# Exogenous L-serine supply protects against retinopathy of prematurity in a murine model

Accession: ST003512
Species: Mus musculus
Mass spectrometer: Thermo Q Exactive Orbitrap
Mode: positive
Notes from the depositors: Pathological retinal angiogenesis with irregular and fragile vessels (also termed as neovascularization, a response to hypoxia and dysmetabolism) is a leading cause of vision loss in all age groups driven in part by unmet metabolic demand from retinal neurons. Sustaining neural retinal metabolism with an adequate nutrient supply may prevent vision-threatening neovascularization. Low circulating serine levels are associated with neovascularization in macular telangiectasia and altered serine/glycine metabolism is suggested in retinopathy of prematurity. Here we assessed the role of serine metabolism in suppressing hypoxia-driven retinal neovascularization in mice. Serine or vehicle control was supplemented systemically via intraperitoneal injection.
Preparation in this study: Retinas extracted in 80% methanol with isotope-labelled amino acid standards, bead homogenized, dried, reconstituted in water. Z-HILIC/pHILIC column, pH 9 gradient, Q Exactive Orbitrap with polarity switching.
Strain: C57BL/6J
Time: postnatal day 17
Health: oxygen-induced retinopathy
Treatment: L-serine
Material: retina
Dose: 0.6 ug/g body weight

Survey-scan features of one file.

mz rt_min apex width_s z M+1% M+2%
308.0798 13.65 2.3e5 9 2 32 -
796.2234 13.65 1.7e5 11 1 30 -
264.0465 13.65 1.6e5 34 - - -
484.1150 13.65 1.3e5 8 - - -
140.0104 13.65 1.2e5 22 - - -
635.1400 13.65 1.1e5 12 - - -
275.5663 13.65 7.3e4 6 - - -
250.0370 13.65 6.2e4 16 - - -
264.0536 13.65 6.2e4 37 - - -
84.6873 13.65 6.0e4 12 - - -
88.4587 13.65 4.2e4 18 - - -
827.7667 13.65 4.1e4 8 - - -
629.0478 13.65 3.7e4 14 - - -
462.1556 13.65 3.3e4 14 - - -
556.1367 13.65 3.0e4 8 - - -
905.8394 13.65 2.7e4 20 - - -
90.4912 13.65 2.6e4 14 - - -
69.8676 13.65 2.6e4 23 - - -
124.0868 13.70 1.5e5 307 - - -
202.9763 13.70 6.7e4 28 - - -
484.9740 13.70 3.9e4 9 - - -
115.5391 13.70 3.1e4 27 - - -
157.2623 13.70 3.1e4 18 - - -
100.6478 13.70 2.9e4 26 - - -
78.3579 13.72 5.2e4 17 - - -
353.8403 13.72 4.0e4 23 - - -
818.2047 13.72 4.0e4 12 - - -
84.6883 13.72 3.9e4 15 - - -
133.9977 13.72 3.9e4 14 - - -
88.1125 13.72 3.6e4 65 - - -
183.3801 13.74 7.9e4 28 - - -
88.4594 13.74 3.9e4 23 - - -
166.0969 13.74 2.9e4 11 - - -
69.8943 13.74 2.8e4 12 - - -
203.0519 13.76 1.1e5 13 - - -
184.7690 13.76 7.9e4 20 - - -
198.0968 13.76 3.2e4 6 - - -
152.0815 13.76 2.5e4 18 - - -
410.1784 13.78 7.7e4 9 - - -
125.0708 13.78 6.6e4 319 - - -
181.1083 13.78 5.1e4 10 - - -
198.0875 13.78 4.7e4 23 - - -
304.1604 13.78 3.7e4 10 - - -
98.0603 13.78 3.6e4 11 - - -
262.1264 13.78 3.1e4 30 - - -
364.0631 13.78 2.9e4 26 - - -
367.2658 13.78 2.8e4 9 - - -
183.8982 13.78 2.8e4 18 - - -
263.0531 13.81 2.0e5 33 - - -
134.0808 13.81 1.4e5 11 - - -
210.0865 13.81 1.3e5 10 - - -
74.0606 13.81 5.5e4 158 - - -
426.1385 13.81 4.7e4 9 - - -
249.0949 13.81 4.6e4 9 - - -
166.0257 13.81 4.3e4 5 - - -
128.0704 13.81 3.9e4 27 - - -
207.0578 13.81 3.8e4 29 - - -
627.0965 13.81 3.8e4 10 - - -
141.1382 13.81 3.6e4 9 - - -
122.0711 13.81 3.4e4 14 - - -
93.0451 13.81 3.2e4 15 - - -
244.0392 13.81 3.1e4 17 - - -
111.0747 13.81 2.6e4 18 - - -
116.1070 13.81 2.6e4 11 - - -
95.0607 13.83 3.8e4 10 - - -
103.0756 13.83 2.7e4 34 - - -
104.0519 13.83 2.6e4 15 - - -
149.0131 13.83 2.6e4 16 - - -
243.0732 13.85 1.6e5 18 - - -
88.0219 13.85 4.7e4 11 - - -
137.0455 13.85 4.6e4 107 - - -
245.0558 13.85 3.9e4 11 - - -
389.1197 13.87 6.0e4 16 - - -
145.0967 13.87 2.9e4 13 - - -
268.1020 13.89 5.7e4 13 - - -
246.1551 13.93 3.0e4 17 - - -
340.0269 13.97 9.3e4 44 - - -
190.1066 13.97 8.1e4 290 - - -
284.0315 13.97 6.1e4 32 - - -
188.0367 13.97 5.8e4 228 - - -
103.1232 13.97 2.8e4 259 - - -
103.9554 14.00 9.8e4 32 - - -
250.0924 14.00 7.6e4 26 1 12 -
363.9974 14.00 4.6e4 38 - - -
406.1443 14.00 4.1e4 14 - - -
424.1005 14.00 2.7e4 10 - - -
184.0291 14.04 2.2e5 10 - - -
145.0136 14.04 3.0e4 35 - - -
91.0546 14.04 2.6e4 295 - - -
527.1567 14.06 8.5e4 10 1 21 -
522.2011 14.06 6.3e4 10 1 21 -
325.1116 14.06 3.4e4 12 - - -
262.1386 14.06 3.1e4 10 - - -
298.0957 14.06 3.0e4 25 - - -
165.0875 14.15 2.0e5 49 - - -
184.1191 14.17 1.9e5 8 - - -
105.9536 14.17 4.5e4 27 - - -
144.9499 14.17 2.9e4 34 - - -
103.9554 14.24 9.6e4 11 - - -
298.1362 14.26 2.6e4 11 - - -
146.0266 14.26 2.5e4 62 - - -
164.0079 14.26 2.5e4 61 - - -
136.0615 14.28 1.5e5 82 - - -
371.6032 14.30 1.7e5 9 2 26 -
98.9845 14.30 1.6e5 8 - - -
742.1979 14.30 8.7e4 8 1 28 -
102.0916 14.30 4.1e4 59 - - -
89.0349 14.30 2.6e4 61 - - -
434.1388 14.30 2.6e4 7 - - -
84.0812 14.32 3.0e4 43 - - -
156.1014 14.35 2.0e5 15 - - -
948.2091 14.35 3.7e4 16 2 95 -
120.1018 14.37 2.1e5 44 - - -
148.0600 14.37 5.8e4 121 - - -
218.1490 14.37 3.2e4 26 - - -
948.4583 14.39 4.3e4 20 - - -
241.1284 14.46 8.2e4 11 1 10 -
129.1020 14.46 4.0e4 68 - - -
105.9535 14.51 3.5e4 40 - - -
215.0154 14.53 1.0e5 95 - - -
462.1929 14.55 2.7e4 10 - - -
219.1331 14.58 7.6e4 10 - - -
232.1396 14.64 3.0e4 18 - - -
190.1178 14.67 3.4e4 8 - - -
103.9554 14.74 8.4e4 21 - - -
184.1184 14.78 7.5e4 25 - - -
537.0970 14.81 1.1e5 11 2 36 -
486.0618 14.81 9.1e4 10 1 11 -
542.0569 14.81 4.9e4 8 1 21 -
252.0717 14.81 4.9e4 7 - - -
184.0266 14.83 6.0e4 11 - - -
384.1137 14.83 4.5e4 8 1 17 -
684.2536 14.88 2.7e4 11 1 30 -
689.2091 14.92 4.9e4 11 1 26 -
172.1187 15.01 6.0e4 18 - - -
126.0912 15.01 3.8e4 28 - - -
142.9478 15.08 4.7e4 39 - - -
220.9247 15.08 4.3e4 40 - - -
319.1602 15.08 2.9e4 12 - - -
160.1804 15.13 9.1e4 40 1 8 -
103.9554 15.13 7.7e4 8 - - -
198.9427 15.13 2.7e4 82 - - -
229.0495 15.15 1.3e5 40 1 7 -
176.9610 15.15 7.9e4 97 - - -
263.0817 15.15 2.8e4 32 - - -
106.0865 15.24 1.3e5 30 - - -
205.1176 15.24 7.2e4 10 - - -
290.1700 15.27 2.8e4 11 - - -
523.9968 15.31 2.0e5 12 1 10 -
103.9554 15.31 7.6e4 10 - - -
290.1449 15.34 1.4e5 11 1 9 -
545.9789 15.34 3.9e4 14 - - -
262.1389 15.36 1.7e5 10 1 9 -
152.0563 15.36 4.6e4 231 - - -
281.0474 15.43 5.2e4 40 - - -
239.0005 15.45 9.7e4 40 - - -
617.9461 15.45 5.7e4 28 - - -
128.9534 15.45 4.1e4 39 - - -
617.8213 15.45 3.9e4 30 2 53 -
618.1965 15.45 3.4e4 31 - - -
247.1078 15.45 2.8e4 10 - - -
263.0368 15.45 2.6e4 46 - - -
234.1076 15.47 6.5e4 16 1 9 -
304.1604 15.52 1.5e5 10 1 12 -
706.3664 15.52 2.6e4 32 - - -
618.0713 15.54 5.1e4 27 - - -
706.2234 15.54 3.6e4 24 - - -
306.0809 15.54 2.6e4 7 - - -
152.0337 15.56 4.6e4 9 - - -
705.9367 15.56 2.5e4 16 - - -
84.0448 15.59 3.1e5 9 1 3 -
130.0496 15.59 2.4e5 12 - - -
240.0493 15.59 1.8e5 9 1 9 -
176.0337 15.59 1.3e5 9 - - -
189.1227 15.59 1.2e5 38 1 9 -
223.0445 15.59 1.2e5 21 - - -
166.0494 15.59 1.1e5 9 - - -
138.0182 15.59 9.7e4 9 - - -
425.1387 15.59 9.5e4 9 1 13 -
681.1008 15.59 9.3e4 9 1 24 -
660.1714 15.59 9.0e4 6 1 25 -
222.0389 15.59 7.5e4 9 - - -
400.0526 15.59 7.4e4 9 - - -
156.0286 15.59 6.7e4 9 - - -
422.0345 15.59 5.2e4 12 - - -
268.0442 15.59 4.8e4 9 - - -
291.0704 15.59 4.6e4 10 - - -
250.9869 15.59 4.1e4 254 - - -
184.1174 15.59 4.0e4 7 - - -
527.1236 15.59 3.9e4 14 - - -
706.0806 15.59 3.8e4 7 - - -
174.0391 15.59 3.2e4 9 - - -
441.1335 15.59 2.9e4 9 - - -
190.0603 15.59 2.7e4 279 - - -
224.0941 15.62 1.7e5 452 - - -
90.0917 15.62 1.3e5 22 - - -
103.9554 15.62 8.7e4 34 - - -
321.9697 15.62 7.4e4 10 - - -
828.0853 15.62 6.3e4 32 - - -
827.9185 15.62 5.2e4 21 3 110 -
